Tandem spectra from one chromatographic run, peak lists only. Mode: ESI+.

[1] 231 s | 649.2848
ion at 649.284, 999
ion at 617.254, 681
ion at 305.151, 492
ion at 552.207, 404
ion at 477.187, 362
ion at 476.184, 350
ion at 303.134, 324
ion at 321.142, 287
ion at 553.201, 226
ion at 313.119, 191
ion at 406.171, 187
ion at 516.180, 177
ion at 204.064, 173
ion at 536.233, 168

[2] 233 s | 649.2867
ion at 649.288, 999
ion at 305.152, 679
ion at 617.267, 411
ion at 552.207, 367
ion at 476.175, 279
ion at 417.173, 260
ion at 647.355, 240
ion at 618.270, 212
ion at 462.264, 204
ion at 498.290, 196
ion at 553.204, 193
ion at 533.190, 177
ion at 204.066, 166
ion at 647.249, 166

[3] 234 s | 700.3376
ion at 700.335, 999
ion at 450.171, 634
ion at 698.319, 536
ion at 451.177, 326
ion at 575.253, 208
ion at 283.152, 160
ion at 325.157, 159
ion at 284.154, 155
ion at 225.137, 122
ion at 299.178, 122
ion at 574.239, 120
ion at 462.285, 104
ion at 307.140, 97
ion at 452.177, 95

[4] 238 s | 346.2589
ion at 346.262, 999
ion at 285.187, 159
ion at 277.167, 142
ion at 293.199, 142
ion at 141.083, 139
ion at 147.084, 139
ion at 344.191, 139
ion at 174.115, 132
ion at 118.081, 129
ion at 179.109, 122
ion at 135.081, 119
ion at 266.111, 119
ion at 274.086, 119
ion at 326.808, 119

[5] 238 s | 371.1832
ion at 371.186, 999
ion at 86.097, 264
ion at 255.106, 219
ion at 147.117, 180
ion at 369.237, 166
ion at 221.193, 146
ion at 297.168, 146
ion at 317.100, 139
ion at 104.989, 132
ion at 145.096, 128
ion at 155.095, 128
ion at 332.167, 125
ion at 277.181, 114
ion at 359.216, 114

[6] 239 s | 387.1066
ion at 162.065, 999
ion at 369.092, 545
ion at 325.109, 424
ion at 337.072, 401
ion at 385.154, 310
ion at 385.221, 310
ion at 147.044, 299
ion at 131.088, 291
ion at 369.230, 254
ion at 371.117, 246
ion at 181.046, 231
ion at 104.071, 212
ion at 145.065, 212
ion at 161.061, 208

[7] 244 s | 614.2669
ion at 520.268, 999
ion at 462.267, 935
ion at 498.295, 512
ion at 502.255, 418
ion at 536.232, 400
ion at 343.168, 370
ion at 591.311, 336
ion at 521.273, 323
ion at 480.277, 289
ion at 338.257, 284
ion at 463.279, 263
ion at 337.257, 258
ion at 611.383, 258
ion at 237.162, 245

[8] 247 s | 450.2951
ion at 450.296, 999
ion at 156.073, 122
ion at 404.284, 115
ion at 86.096, 107
ion at 130.087, 97
ion at 332.138, 95
ion at 442.717, 92
ion at 448.276, 92
ion at 413.300, 88
ion at 365.238, 87
ion at 318.094, 76
ion at 448.218, 76
ion at 393.221, 75
ion at 110.072, 73

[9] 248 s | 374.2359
ion at 374.238, 999
ion at 372.184, 269
ion at 279.231, 191
ion at 354.246, 128
ion at 313.218, 124
ion at 261.218, 117
ion at 363.251, 110
ion at 81.069, 107
ion at 131.087, 100
ion at 295.212, 96
ion at 372.267, 92
ion at 145.100, 75
ion at 321.238, 68
ion at 153.067, 67

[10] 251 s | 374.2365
ion at 372.185, 999
ion at 319.226, 419
ion at 261.186, 389
ion at 372.279, 383
ion at 337.232, 377
ion at 149.135, 317
ion at 120.079, 281
ion at 147.073, 269
ion at 206.088, 257
ion at 137.058, 251
ion at 159.104, 233
ion at 204.182, 215
ion at 166.077, 209
ion at 240.183, 209

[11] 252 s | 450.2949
ion at 450.299, 999
ion at 448.285, 795
ion at 404.288, 278
ion at 86.098, 194
ion at 140.070, 188
ion at 325.099, 171
ion at 293.151, 158
ion at 305.710, 141
ion at 220.770, 137
ion at 429.289, 134
ion at 354.708, 131
ion at 83.065, 127
ion at 334.190, 127
ion at 116.057, 124

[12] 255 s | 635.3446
ion at 536.233, 999
ion at 635.342, 942
ion at 387.191, 714
ion at 589.294, 506
ion at 633.300, 352
ion at 465.225, 282
ion at 511.265, 282
ion at 510.254, 280
ion at 591.320, 272
ion at 358.152, 267
ion at 166.083, 231
ion at 590.299, 221
ion at 603.273, 211
ion at 339.141, 200

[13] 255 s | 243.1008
ion at 243.103, 999
ion at 123.045, 848
ion at 133.066, 448
ion at 107.048, 244
ion at 149.059, 56
ion at 155.141, 52
ion at 219.053, 52
ion at 105.071, 49
ion at 122.068, 47
ion at 181.118, 47
ion at 198.088, 46
ion at 102.090, 40
ion at 121.065, 39
ion at 121.094, 39

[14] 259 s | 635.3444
ion at 387.193, 999
ion at 635.349, 509
ion at 466.234, 438
ion at 536.234, 405
ion at 589.299, 349
ion at 388.202, 300
ion at 464.218, 294
ion at 299.136, 271
ion at 465.228, 266
ion at 359.155, 213
ion at 339.135, 193
ion at 513.279, 191
ion at 591.318, 180
ion at 510.256, 174

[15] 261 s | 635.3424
ion at 387.195, 999
ion at 635.339, 937
ion at 388.195, 568
ion at 589.298, 565
ion at 536.236, 513
ion at 465.229, 479
ion at 591.313, 427
ion at 359.160, 403
ion at 466.234, 396
ion at 464.218, 389
ion at 537.238, 382
ion at 339.133, 320
ion at 633.359, 293
ion at 590.306, 279

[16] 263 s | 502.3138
ion at 502.316, 999
ion at 159.116, 215
ion at 467.311, 174
ion at 484.307, 163
ion at 215.145, 137
ion at 229.151, 128
ion at 219.137, 119
ion at 484.266, 114
ion at 500.350, 108
ion at 143.083, 106
ion at 177.093, 105
ion at 500.467, 103
ion at 175.141, 99
ion at 225.160, 97

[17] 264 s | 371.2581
ion at 371.260, 999
ion at 173.134, 207
ion at 355.258, 158
ion at 133.097, 138
ion at 243.172, 109
ion at 159.118, 104
ion at 354.247, 104
ion at 213.126, 100
ion at 137.098, 96
ion at 353.249, 96
ion at 183.112, 95
ion at 169.100, 91
ion at 335.232, 91
ion at 225.162, 89

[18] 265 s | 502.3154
ion at 502.323, 999
ion at 500.317, 425
ion at 145.103, 410
ion at 173.131, 363
ion at 438.301, 312
ion at 260.087, 297
ion at 133.100, 265
ion at 177.062, 226
ion at 159.116, 222
ion at 107.085, 207
ion at 423.296, 203
ion at 500.260, 203
ion at 158.099, 199
ion at 81.078, 195

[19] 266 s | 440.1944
ion at 177.054, 999
ion at 178.058, 168
ion at 145.029, 166
ion at 323.091, 142
ion at 438.314, 133
ion at 440.201, 128
ion at 208.097, 90
ion at 263.066, 88
ion at 438.277, 81
ion at 179.067, 73
ion at 146.033, 69
ion at 285.122, 64
ion at 438.200, 62
ion at 173.134, 60

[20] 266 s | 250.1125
ion at 250.110, 999
ion at 182.050, 517
ion at 183.048, 98
ion at 194.053, 78
ion at 235.137, 78
ion at 189.003, 69
ion at 134.014, 59
ion at 180.067, 55
ion at 185.135, 55
ion at 197.044, 55
ion at 240.051, 50
ion at 96.077, 43
ion at 209.140, 43
ion at 212.061, 41

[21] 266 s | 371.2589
ion at 371.258, 999
ion at 193.118, 248
ion at 337.200, 231
ion at 337.171, 219
ion at 84.080, 215
ion at 335.237, 202
ion at 161.093, 178
ion at 119.070, 161
ion at 231.175, 161
ion at 247.191, 161
ion at 263.122, 161
ion at 301.217, 157
ion at 353.245, 157
ion at 229.154, 153

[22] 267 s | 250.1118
ion at 250.110, 999
ion at 182.051, 550
ion at 134.047, 174
ion at 230.127, 109
ion at 185.095, 98
ion at 206.158, 98
ion at 156.074, 94
ion at 241.306, 94
ion at 115.004, 83
ion at 194.043, 83
ion at 233.155, 83
ion at 165.091, 80
ion at 215.176, 76
ion at 155.055, 69

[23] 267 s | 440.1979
ion at 177.054, 999
ion at 145.028, 219
ion at 323.092, 202
ion at 211.144, 189
ion at 438.279, 162
ion at 271.240, 150
ion at 137.061, 127
ion at 395.298, 112
ion at 437.381, 110
ion at 438.242, 100
ion at 159.069, 95
ion at 367.172, 95
ion at 201.052, 92
ion at 166.088, 90

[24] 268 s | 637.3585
ion at 466.230, 999
ion at 591.313, 996
ion at 637.354, 589
ion at 536.235, 537
ion at 592.319, 491
ion at 467.243, 485
ion at 468.248, 345
ion at 344.171, 260
ion at 537.230, 260
ion at 86.094, 211
ion at 635.364, 202
ion at 358.151, 179
ion at 299.137, 169
ion at 387.188, 169

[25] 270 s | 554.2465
ion at 554.246, 999
ion at 500.217, 155
ion at 551.247, 110
ion at 536.227, 108
ion at 518.217, 99
ion at 551.356, 82
ion at 177.062, 66
ion at 156.077, 51
ion at 463.281, 50
ion at 289.118, 41
ion at 531.923, 41
ion at 141.013, 40
ion at 511.302, 40
ion at 537.241, 39

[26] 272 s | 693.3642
ion at 693.370, 999
ion at 120.081, 435
ion at 331.082, 309
ion at 678.400, 301
ion at 129.102, 297
ion at 691.325, 196
ion at 592.690, 192
ion at 159.087, 184
ion at 568.371, 180
ion at 250.123, 176
ion at 690.363, 176
ion at 679.411, 171
ion at 87.102, 167
ion at 673.771, 159

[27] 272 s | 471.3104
ion at 471.304, 999
ion at 158.118, 621
ion at 173.131, 546
ion at 453.297, 476
ion at 469.337, 443
ion at 161.134, 430
ion at 301.150, 392
ion at 435.297, 392
ion at 407.282, 378
ion at 455.321, 378
ion at 468.272, 322
ion at 141.071, 313
ion at 469.251, 294
ion at 213.168, 285

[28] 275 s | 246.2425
ion at 246.241, 999
ion at 204.138, 140
ion at 199.185, 120
ion at 188.116, 110
ion at 204.075, 103
ion at 165.094, 100
ion at 220.098, 97
ion at 225.095, 93
ion at 227.183, 93
ion at 172.980, 87
ion at 173.098, 87
ion at 225.131, 87
ion at 234.074, 87
ion at 134.010, 83

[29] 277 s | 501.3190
ion at 501.314, 999
ion at 145.101, 568
ion at 485.303, 450
ion at 498.299, 441
ion at 483.299, 431
ion at 462.270, 411
ion at 173.131, 397
ion at 465.297, 382
ion at 133.102, 377
ion at 464.291, 377
ion at 411.287, 333
ion at 171.116, 318
ion at 482.298, 313
ion at 119.085, 309

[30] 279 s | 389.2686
ion at 353.249, 999
ion at 371.258, 703
ion at 355.259, 417
ion at 119.082, 356
ion at 183.119, 310
ion at 211.150, 310
ion at 149.021, 295
ion at 373.262, 291
ion at 337.248, 249
ion at 356.238, 249
ion at 126.020, 235
ion at 177.128, 230
ion at 199.139, 230
ion at 237.173, 230

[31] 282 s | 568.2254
ion at 545.208, 999
ion at 527.199, 414
ion at 411.221, 323
ion at 429.231, 297
ion at 447.237, 205
ion at 546.215, 166
ion at 393.211, 107
ion at 528.201, 98
ion at 412.221, 75
ion at 465.254, 72
ion at 544.207, 66
ion at 547.202, 63
ion at 430.229, 61
ion at 448.241, 57

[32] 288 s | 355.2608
ion at 355.257, 999
ion at 353.232, 500
ion at 145.100, 112
ion at 159.118, 106
ion at 193.133, 93
ion at 337.255, 87
ion at 161.137, 80
ion at 263.236, 79
ion at 289.220, 78
ion at 284.163, 74
ion at 107.089, 71
ion at 173.131, 58
ion at 145.049, 53
ion at 245.223, 51

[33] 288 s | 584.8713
ion at 187.109, 999
ion at 464.220, 314
ion at 465.228, 263
ion at 346.186, 173
ion at 462.198, 157
ion at 463.201, 155
ion at 348.208, 151
ion at 185.165, 148
ion at 491.819, 148
ion at 344.177, 132
ion at 213.161, 129
ion at 188.108, 127
ion at 353.231, 118
ion at 406.212, 104

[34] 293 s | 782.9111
ion at 263.139, 999
ion at 264.143, 179
ion at 215.142, 136
ion at 187.146, 122
ion at 782.905, 118
ion at 781.401, 95
ion at 159.093, 67
ion at 399.258, 65
ion at 512.339, 60
ion at 188.147, 59
ion at 269.098, 57
ion at 334.172, 54
ion at 216.146, 50
ion at 177.053, 43

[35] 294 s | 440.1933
ion at 177.054, 999
ion at 178.058, 263
ion at 325.109, 258
ion at 145.029, 230
ion at 177.013, 95
ion at 149.064, 88
ion at 110.061, 85
ion at 438.278, 81
ion at 111.082, 73
ion at 291.140, 70
ion at 117.040, 63
ion at 217.121, 59
ion at 257.126, 57
ion at 422.247, 56

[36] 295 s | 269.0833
ion at 269.081, 999
ion at 137.059, 196
ion at 120.007, 129
ion at 247.133, 105
ion at 107.086, 100
ion at 151.155, 97
ion at 209.110, 94
ion at 251.128, 94
ion at 161.133, 91
ion at 225.095, 91
ion at 255.070, 91
ion at 266.052, 82
ion at 231.178, 79
ion at 197.155, 76

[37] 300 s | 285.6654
ion at 260.147, 999
ion at 272.154, 847
ion at 215.120, 779
ion at 224.124, 742
ion at 233.132, 562
ion at 242.139, 541
ion at 251.140, 527
ion at 274.156, 455
ion at 263.153, 334
ion at 181.061, 182
ion at 185.100, 177
ion at 176.088, 149
ion at 269.151, 147
ion at 225.127, 135

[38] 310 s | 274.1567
ion at 233.131, 999
ion at 224.126, 488
ion at 263.151, 451
ion at 242.136, 403
ion at 113.966, 319
ion at 228.141, 283
ion at 143.057, 271
ion at 206.116, 259
ion at 262.847, 241
ion at 205.108, 229
ion at 149.027, 211
ion at 196.094, 211
ion at 260.160, 211
ion at 161.094, 193

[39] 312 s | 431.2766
ion at 431.276, 999
ion at 429.262, 102
ion at 429.304, 83
ion at 411.289, 82
ion at 159.116, 71
ion at 371.265, 55
ion at 133.102, 41
ion at 273.190, 40
ion at 355.260, 36
ion at 372.751, 36
ion at 310.863, 31
ion at 414.313, 31
ion at 195.141, 28
ion at 308.672, 28

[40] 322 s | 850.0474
ion at 807.997, 999
ion at 850.043, 389
ion at 809.002, 238
ion at 846.441, 81
ion at 846.493, 76
ion at 848.370, 71
ion at 143.119, 65
ion at 543.961, 63
ion at 848.448, 62
ion at 750.627, 60
ion at 451.113, 58
ion at 746.252, 58
ion at 441.236, 55
ion at 505.745, 55

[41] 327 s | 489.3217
ion at 489.325, 999
ion at 471.307, 596
ion at 187.150, 554
ion at 161.134, 522
ion at 407.290, 509
ion at 487.302, 500
ion at 451.286, 490
ion at 453.307, 432
ion at 133.101, 416
ion at 425.304, 416
ion at 173.133, 397
ion at 217.152, 384
ion at 191.183, 381
ion at 245.150, 375

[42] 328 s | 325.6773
ion at 311.665, 999
ion at 314.676, 625
ion at 314.171, 575
ion at 107.090, 361
ion at 291.158, 336
ion at 303.164, 315
ion at 95.084, 298
ion at 81.073, 243
ion at 249.118, 243
ion at 313.133, 231
ion at 249.153, 218
ion at 224.135, 214
ion at 163.115, 206
ion at 233.163, 206

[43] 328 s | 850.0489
ion at 807.997, 999
ion at 850.050, 732
ion at 808.992, 160
ion at 675.972, 152
ion at 846.469, 106
ion at 807.909, 92
ion at 431.949, 62
ion at 363.300, 55
ion at 379.219, 54
ion at 136.087, 52
ion at 197.139, 52
ion at 359.186, 52
ion at 741.919, 51
ion at 630.384, 49

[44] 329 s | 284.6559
ion at 223.115, 999
ion at 271.148, 933
ion at 232.120, 590
ion at 253.137, 518
ion at 241.129, 409
ion at 262.144, 331
ion at 135.120, 259
ion at 259.137, 247
ion at 273.146, 229
ion at 265.065, 217
ion at 262.086, 211
ion at 161.104, 205
ion at 109.096, 199
ion at 236.154, 199

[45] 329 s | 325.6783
ion at 314.172, 999
ion at 303.167, 655
ion at 314.667, 351
ion at 312.167, 291
ion at 95.088, 257
ion at 264.140, 214
ion at 295.139, 194
ion at 167.108, 187
ion at 245.230, 164
ion at 107.084, 160
ion at 272.138, 150
ion at 215.160, 134
ion at 241.129, 130
ion at 259.141, 130

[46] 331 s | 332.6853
ion at 271.145, 999
ion at 310.167, 773
ion at 258.154, 756
ion at 280.150, 530
ion at 240.147, 521
ion at 299.151, 469
ion at 298.165, 452
ion at 283.080, 400
ion at 249.165, 391
ion at 121.100, 356
ion at 109.104, 348
ion at 303.189, 348
ion at 323.107, 339
ion at 232.143, 330

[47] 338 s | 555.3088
ion at 555.308, 999
ion at 189.162, 122
ion at 85.029, 108
ion at 536.316, 103
ion at 553.283, 82
ion at 122.026, 74
ion at 537.301, 73
ion at 207.119, 72
ion at 552.407, 69
ion at 130.052, 66
ion at 185.126, 66
ion at 472.308, 63
ion at 552.292, 63
ion at 340.134, 58

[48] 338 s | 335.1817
ion at 335.185, 999
ion at 333.204, 266
ion at 310.169, 152
ion at 315.195, 111
ion at 231.142, 109
ion at 232.149, 100
ion at 269.109, 100
ion at 315.169, 100
ion at 318.231, 95
ion at 319.168, 95
ion at 155.047, 92
ion at 306.145, 92
ion at 332.262, 92
ion at 300.166, 90

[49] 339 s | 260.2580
ion at 242.250, 999
ion at 260.260, 770
ion at 212.235, 189
ion at 129.130, 146
ion at 196.105, 116
ion at 189.148, 106
ion at 120.007, 100
ion at 207.139, 93
ion at 242.161, 90
ion at 145.095, 80
ion at 166.980, 73
ion at 199.102, 73
ion at 81.066, 56
ion at 243.209, 53

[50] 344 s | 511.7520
ion at 500.247, 999
ion at 500.747, 252
ion at 335.036, 117
ion at 165.092, 105
ion at 491.744, 105
ion at 261.026, 98
ion at 481.085, 97
ion at 280.060, 94
ion at 170.996, 88
ion at 149.131, 74
ion at 501.247, 72
ion at 203.020, 70
ion at 407.089, 68
ion at 495.283, 64

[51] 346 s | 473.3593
ion at 473.357, 999
ion at 437.353, 551
ion at 159.116, 528
ion at 455.350, 523
ion at 189.167, 509
ion at 121.106, 400
ion at 187.148, 396
ion at 131.087, 391
ion at 471.310, 349
ion at 171.120, 335
ion at 425.337, 330
ion at 431.246, 306
ion at 454.302, 302
ion at 471.229, 273

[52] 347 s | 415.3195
ion at 397.309, 999
ion at 395.290, 285
ion at 398.316, 271
ion at 213.165, 199
ion at 93.071, 161
ion at 241.194, 140
ion at 396.303, 136
ion at 413.265, 131
ion at 149.080, 129
ion at 357.280, 129
ion at 341.246, 103
ion at 169.010, 101
ion at 245.193, 96
ion at 255.213, 96

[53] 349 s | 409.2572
ion at 409.255, 999
ion at 407.239, 199
ion at 355.270, 185
ion at 351.160, 153
ion at 389.268, 147
ion at 399.695, 136
ion at 339.220, 130
ion at 137.129, 127
ion at 374.274, 127
ion at 357.234, 118
ion at 356.271, 110
ion at 387.141, 107
ion at 163.196, 104
ion at 406.389, 104

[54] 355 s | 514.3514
ion at 514.354, 999
ion at 512.335, 194
ion at 484.333, 111
ion at 511.313, 83
ion at 427.710, 49
ion at 465.231, 49
ion at 185.135, 44
ion at 193.157, 38
ion at 175.150, 33
ion at 201.159, 30
ion at 447.255, 28
ion at 493.253, 28
ion at 327.112, 26
ion at 121.101, 24

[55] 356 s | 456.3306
ion at 456.327, 999
ion at 271.226, 197
ion at 135.118, 193
ion at 133.101, 168
ion at 173.135, 154
ion at 107.085, 150
ion at 438.346, 140
ion at 393.348, 136
ion at 286.162, 120
ion at 207.171, 118
ion at 149.130, 111
ion at 221.186, 111
ion at 189.164, 109
ion at 161.132, 102

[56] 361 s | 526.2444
ion at 197.082, 999
ion at 526.247, 418
ion at 231.101, 211
ion at 133.101, 153
ion at 184.071, 125
ion at 342.169, 118
ion at 145.105, 112
ion at 402.231, 112
ion at 470.659, 112
ion at 99.079, 93
ion at 237.117, 91
ion at 234.167, 84
ion at 315.211, 84
ion at 517.830, 84

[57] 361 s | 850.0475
ion at 807.999, 999
ion at 850.045, 430
ion at 675.971, 173
ion at 809.002, 149
ion at 848.513, 93
ion at 606.337, 82
ion at 272.071, 60
ion at 455.193, 57
ion at 313.153, 56
ion at 652.876, 56
ion at 203.103, 54
ion at 652.131, 54
ion at 221.125, 53
ion at 319.935, 53

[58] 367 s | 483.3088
ion at 483.305, 999
ion at 466.311, 334
ion at 147.119, 297
ion at 187.146, 293
ion at 465.300, 286
ion at 481.355, 279
ion at 439.328, 275
ion at 217.158, 260
ion at 161.128, 245
ion at 185.132, 245
ion at 437.308, 230
ion at 480.333, 230
ion at 157.100, 227
ion at 419.294, 215

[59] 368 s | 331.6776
ion at 320.170, 999
ion at 279.231, 695
ion at 279.146, 500
ion at 81.069, 360
ion at 175.151, 276
ion at 161.134, 265
ion at 239.143, 227
ion at 280.235, 217
ion at 321.174, 213
ion at 249.146, 203
ion at 123.117, 199
ion at 271.167, 199
ion at 257.144, 196
ion at 178.128, 185

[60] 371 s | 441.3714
ion at 203.180, 999
ion at 441.366, 827
ion at 439.350, 700
ion at 191.178, 560
ion at 135.119, 547
ion at 119.086, 503
ion at 190.166, 496
ion at 163.151, 484
ion at 201.163, 433
ion at 159.118, 395
ion at 204.188, 395
ion at 165.133, 382
ion at 109.099, 318
ion at 222.144, 318

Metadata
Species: Mus musculus
Mass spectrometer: maXis
Sample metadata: time: 2-3 months; extract: ethanol-water (9:1); strain: FVB; antibiotics: none; method: reverse phase C18, ESI positive, maXis Impact HD; material: feces; treatment: normal chow diet
Study: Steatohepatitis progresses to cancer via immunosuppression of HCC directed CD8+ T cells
